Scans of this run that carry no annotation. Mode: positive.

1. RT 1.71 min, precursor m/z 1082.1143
117.075	12
143.073	12
144.081	100
145.083	30
161.107	40
162.108	22
166.052	9
857.577	16
922.025	11
982.648	15

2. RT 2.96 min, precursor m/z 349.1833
129.104	17
161.097	16
185.019	18
207.092	17
211.169	17
225.949	19
240.129	17
330.881	18
347.149	19
349.179	100

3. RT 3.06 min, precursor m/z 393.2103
105.940	14
127.031	14
149.022	23
150.098	15
239.035	13
243.101	14
257.115	13
306.893	14
387.656	14
393.209	100

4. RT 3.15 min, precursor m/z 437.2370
102.054	15
144.117	14
194.121	16
280.062	16
298.910	17
313.204	16
318.361	16
388.162	14
404.225	14
437.232	100

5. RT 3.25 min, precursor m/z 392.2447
157.018	18
197.127	18
227.102	21
263.172	21
277.182	24
330.921	19
332.011	18
341.407	19
351.654	22
392.247	100

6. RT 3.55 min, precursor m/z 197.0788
102.034	16
116.938	19
117.936	16
131.094	17
134.943	18
138.951	58
156.961	100
157.960	23
174.971	87
176.971	16

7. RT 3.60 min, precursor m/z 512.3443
116.072	19
133.102	19
143.118	26
171.113	100
199.180	22
284.198	39
314.011	18
323.108	18
358.890	19
385.356	18

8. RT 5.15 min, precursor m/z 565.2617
115.077	15
259.084	12
357.122	15
415.181	13
434.961	11
439.156	100
439.207	12
441.174	41
442.167	16
443.205	15

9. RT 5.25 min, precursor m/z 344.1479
156.036	100
182.094	35
189.124	26
228.062	37
237.076	22
254.249	43
263.122	28
293.056	23
307.161	26
311.060	28

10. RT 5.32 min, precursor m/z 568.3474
104.104	24
132.100	35
176.089	15
306.156	100
361.212	35
362.213	22
402.212	19
442.243	60
443.249	41
456.395	15

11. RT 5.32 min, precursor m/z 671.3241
197.074	10
207.091	10
407.231	10
409.797	10
470.770	14
473.932	13
485.956	11
525.334	10
669.409	10
671.326	100

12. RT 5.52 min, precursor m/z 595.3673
104.107	39
132.102	100
176.094	20
234.136	26
306.153	58
307.157	28
346.187	55
386.211	24
387.225	34
468.261	26

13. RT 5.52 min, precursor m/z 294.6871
109.102	17
115.961	17
119.081	15
158.967	16
169.087	18
177.126	25
179.143	37
184.073	100
215.095	17
261.219	25

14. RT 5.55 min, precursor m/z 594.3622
104.105	25
176.096	9
346.182	8
387.217	10
405.217	7
406.297	12
468.260	100
469.263	29
470.258	7
509.286	7

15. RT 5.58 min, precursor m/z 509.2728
123.039	3
123.085	3
134.034	3
184.076	3
203.048	5
283.108	3
335.134	3
347.216	5
437.039	3
509.271	100

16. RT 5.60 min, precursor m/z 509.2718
104.107	38
105.110	13
133.102	16
178.107	12
238.119	16
351.986	15
397.931	13
491.006	16
507.320	15
509.276	100

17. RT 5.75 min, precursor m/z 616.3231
184.072	21
193.130	21
330.371	20
335.816	19
357.278	24
362.701	21
431.315	100
432.324	47
449.200	20
529.297	25

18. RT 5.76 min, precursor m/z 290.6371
112.995	22
124.998	30
136.933	33
139.008	23
166.065	43
180.958	48
181.029	31
184.074	100
240.100	93
269.113	27

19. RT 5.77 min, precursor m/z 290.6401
112.991	31
118.919	34
124.999	71
151.115	29
158.038	29
184.073	91
198.965	35
203.053	29
210.964	36
240.101	100

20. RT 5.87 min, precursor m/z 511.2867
104.105	42
105.109	17
132.099	38
149.132	21
178.106	18
205.117	14
261.036	16
267.139	14
282.940	14
511.287	100

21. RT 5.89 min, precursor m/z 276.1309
94.016	29
105.018	41
124.992	26
131.002	100
147.029	40
149.010	77
156.037	67
158.997	47
187.045	29
227.021	29

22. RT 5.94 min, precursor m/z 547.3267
129.072	24
133.102	25
145.053	24
184.072	100
209.139	25
235.132	23
237.037	25
273.194	23
383.176	32
487.289	30

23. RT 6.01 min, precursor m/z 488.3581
104.105	85
126.977	17
132.102	34
151.149	13
191.036	14
211.100	13
326.044	13
366.988	14
383.304	13
488.355	100

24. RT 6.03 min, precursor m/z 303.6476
112.990	22
125.000	47
136.929	18
166.066	28
181.029	27
184.074	100
185.079	33
198.042	16
198.962	16
240.100	65

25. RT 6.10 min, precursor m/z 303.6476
104.107	85
112.990	46
124.998	46
133.102	46
162.948	47
184.074	100
210.967	46
224.104	62
228.985	42
265.105	56

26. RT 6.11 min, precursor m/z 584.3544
147.083	15
199.119	16
367.171	15
379.123	15
481.249	16
525.280	100
526.283	68
527.300	18
569.362	16
581.289	24

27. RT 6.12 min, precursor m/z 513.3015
107.084	6
135.116	6
149.132	6
161.139	6
189.039	6
303.014	6
324.199	7
356.845	6
449.249	6
513.299	100

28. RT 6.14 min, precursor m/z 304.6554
104.108	100
124.997	29
136.931	58
162.947	34
163.951	34
166.055	35
181.026	32
184.073	61
229.971	35
240.096	32

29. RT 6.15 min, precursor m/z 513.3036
123.081	9
124.991	11
145.127	9
175.149	9
321.129	9
349.846	9
365.259	9
390.821	10
447.270	10
513.305	100

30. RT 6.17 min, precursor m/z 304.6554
162.947	41
163.096	41
182.024	41
184.074	100
185.083	45
211.972	41
226.075	40
229.082	41
240.102	63
241.102	57

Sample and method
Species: Acropora yongei
Instrument: maXis
Study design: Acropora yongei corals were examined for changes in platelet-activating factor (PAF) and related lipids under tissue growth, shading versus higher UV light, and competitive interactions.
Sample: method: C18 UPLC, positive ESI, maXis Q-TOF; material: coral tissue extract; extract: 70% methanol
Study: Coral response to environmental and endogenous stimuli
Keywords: coral, bleaching, growth, ontogeny
